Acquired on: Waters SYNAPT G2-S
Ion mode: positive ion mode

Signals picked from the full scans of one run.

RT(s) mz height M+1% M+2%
344 266.134 7.3e2 - -
344 223.063 1.8e2 - -
344 195.028 1.7e2 - -
344 208.940 1.7e2 - -
344 202.940 1.6e2 - -
344 154.979 1.5e2 - -
344 277.095 1.5e2 - -
346 223.094 3.8e2 - -
346 291.141 3.2e2 - -
346 190.963 2.0e2 - -
346 118.968 1.8e2 - -
346 277.919 1.8e2 - -
346 195.033 1.5e2 - -
347 475.325 2.9e2 - -
347 258.951 2.6e2 - -
347 192.925 1.6e2 - -
348 297.875 2.0e2 - -
349 100.112 4.9e2 - -
349 279.918 2.3e2 - -
349 194.909 2.1e2 - -
350 251.162 4.7e2 - -
350 194.999 2.0e2 - -
350 232.885 1.7e2 - -
350 242.924 1.6e2 - -
350 527.240 1.5e2 - -
351 180.948 7.0e2 - -
351 429.242 2.7e2 - -
351 134.996 1.7e2 - -
352 166.995 2.9e2 - -
352 268.921 1.8e2 - -
352 174.185 1.6e2 - -
352 318.861 1.5e2 - -
352 224.927 1.5e2 - -
353 205.012 3.9e2 - -
353 250.179 1.9e2 - -
353 258.150 1.6e2 - -
355 128.985 2.1e2 - -
355 264.897 2.0e2 - -
355 139.051 1.9e2 - -
355 186.967 1.7e2 - -
355 188.924 1.5e2 - -
356 225.109 8.0e2 - -
356 201.920 2.7e2 - -
356 172.987 2.0e2 - -
356 260.916 1.6e2 - -
356 350.894 1.6e2 - -
357 821.311 3.2e2 - -
357 189.018 2.0e2 - -
357 192.140 1.9e2 - -
357 272.912 1.6e2 - -
358 209.951 2.5e2 - -
358 286.892 2.2e2 - -
358 217.120 1.9e2 - -
358 248.943 1.7e2 - -
359 263.900 2.7e2 - -
360 231.120 4.6e2 - -
360 172.953 2.0e2 - -
360 231.969 1.6e2 - -
360 198.917 1.6e2 - -
360 226.113 1.6e2 - -
360 311.129 1.5e2 - -
361 232.927 2.9e2 - -
361 240.888 2.3e2 - -
361 119.087 1.9e2 - -
361 309.850 1.7e2 - -
361 329.848 1.6e2 - -
362 201.019 2.1e2 - -
362 167.917 1.8e2 - -
362 320.207 1.7e2 - -
362 151.001 1.6e2 - -
364 257.147 9.5e2 - -
365 203.004 4.4e2 - -
365 264.900 2.2e2 - -
365 203.938 1.9e2 - -
365 204.948 1.9e2 - -
366 200.951 6.5e2 - -
367 206.953 2.0e2 - -
367 224.918 1.9e2 - -
367 180.975 1.9e2 - -
367 242.926 1.7e2 - -
367 258.950 1.7e2 - -
367 277.920 1.6e2 - -
368 223.944 2.2e2 - -
368 153.952 1.9e2 - -
368 247.114 1.5e2 - -
368 244.094 1.5e2 - -
369 199.945 2.2e2 - -
369 187.010 1.8e2 - -
369 202.941 1.7e2 - -
369 202.962 1.6e2 - -
370 208.955 2.5e2 - -
370 240.884 2.5e2 - -
371 250.938 1.7e2 - -
371 218.961 1.7e2 - -
371 197.922 1.6e2 - -
371 327.102 1.6e2 - -
371 215.089 1.6e2 - -
371 130.966 1.5e2 - -
372 327.860 1.9e2 - -
372 232.886 1.6e2 - -
373 321.150 2.8e2 - -
373 258.898 2.6e2 - -
373 206.917 1.9e2 - -
373 172.943 1.7e2 - -
373 159.101 1.6e2 - -
373 259.906 1.6e2 - -
373 191.972 1.6e2 - -
373 121.065 1.5e2 - -
373 205.956 1.5e2 - -
374 149.023 8.5e2 - -
374 260.918 1.8e2 - -
374 202.042 1.7e2 - -
375 283.174 7.2e2 - -
375 139.050 2.2e2 - -
375 281.909 2.1e2 - -
375 262.861 2.1e2 - -
375 201.923 2.0e2 - -
375 168.997 1.8e2 - -
375 172.951 1.7e2 - -
376 321.127 9.0e2 - -
376 161.065 3.0e2 - -
376 170.914 1.6e2 - -
376 278.834 1.6e2 - -
377 141.003 5.9e2 - -
377 254.117 4.6e2 - -
377 319.135 3.5e2 - -
377 277.879 2.6e2 - -
377 206.977 2.0e2 - -
377 160.014 1.7e2 - -
377 258.951 1.5e2 - -
378 185.005 6.8e2 - -
378 239.161 2.1e2 - -
380 195.088 5.8e2 23 -
380 271.263 4.5e2 - -
380 223.063 2.3e2 - -
380 188.974 1.8e2 - -
380 201.073 1.7e2 - -
381 272.878 3.0e2 - -
381 161.011 1.8e2 - -
381 268.920 1.8e2 - -
381 267.896 1.6e2 - -
381 158.017 1.6e2 - -
381 114.091 1.6e2 - -
382 201.110 7.4e2 - -
382 240.888 2.6e2 - -
382 391.283 2.0e2 - -
382 430.242 1.9e2 - -
382 139.054 1.9e2 - -
382 214.964 1.8e2 - -
382 347.816 1.7e2 - -
382 218.961 1.6e2 - -
383 321.153 2.8e2 - -
383 169.012 1.8e2 - -
383 296.844 1.8e2 - -
383 192.925 1.7e2 - -
383 261.021 1.6e2 - -
383 237.110 1.5e2 - -
384 289.125 6.1e2 - -
384 294.920 2.3e2 - -
384 141.071 2.2e2 - -
384 230.956 2.0e2 - -
385 264.979 2.0e2 - -
385 157.018 2.0e2 - -
385 272.881 1.6e2 - -
386 213.110 6.7e2 - -
386 195.101 2.2e2 - -
387 116.932 2.2e2 - -
387 270.913 2.1e2 - -
387 232.884 1.8e2 - -
387 211.937 1.6e2 - -
387 290.923 1.5e2 - -
388 217.020 3.4e2 - -
388 259.115 3.4e2 - -
388 282.906 1.9e2 - -
390 335.167 1.2e3 13 -
390 365.105 3.6e2 - -
390 145.967 2.3e2 - -
390 303.141 2.1e2 - -
390 275.145 1.9e2 - -
390 244.094 1.6e2 - -
391 287.080 2.5e2 - -
391 262.136 2.0e2 - -
391 165.007 1.6e2 - -
391 155.975 1.5e2 - -
392 135.044 5.6e2 - -
392 273.094 4.0e2 - -
392 224.920 2.2e2 - -
393 190.944 2.7e2 - -
393 141.935 2.0e2 - -
393 189.016 1.7e2 - -
393 213.073 1.6e2 - -
393 220.112 1.5e2 - -
394 205.012 4.4e2 - -
394 363.160 3.8e2 - -
394 262.982 2.9e2 - -
394 309.062 2.7e2 - -
394 139.051 2.4e2 - -
394 245.100 1.9e2 - -
394 168.991 1.6e2 - -
394 130.965 1.5e2 - -
